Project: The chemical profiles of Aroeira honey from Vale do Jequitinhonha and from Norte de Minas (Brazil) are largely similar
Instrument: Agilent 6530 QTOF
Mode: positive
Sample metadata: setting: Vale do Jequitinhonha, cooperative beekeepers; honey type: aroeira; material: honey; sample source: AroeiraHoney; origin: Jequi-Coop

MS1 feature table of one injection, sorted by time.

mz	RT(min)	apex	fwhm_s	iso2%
182.962	12.10	1.7e3	5	-
185.042	12.10	1.7e3	6	-
323.141	12.10	1.6e3	5	-
216.160	12.10	1.3e3	5	-
325.111	12.10	1.2e3	4	-
155.106	12.10	1.2e3	5	-
158.002	12.10	1.0e3	5	-
177.957	12.10	9.7e2	4	-
243.088	12.12	2.5e3	5	-
209.116	12.12	1.8e3	7	-
223.097	12.12	1.5e3	8	-
221.077	12.12	1.3e3	4	-
158.997	12.12	1.3e3	4	-
199.076	12.12	1.3e3	6	-
133.927	12.12	1.2e3	4	-
212.098	12.12	1.2e3	5	-
348.089	12.12	1.0e3	4	-
225.111	12.12	1.0e3	3	-
329.168	12.13	1.0e3	4	-
128.987	12.13	3.0e3	5	-
453.785	12.13	1.1e3	2	-
113.963	12.14	2.3e3	9	-
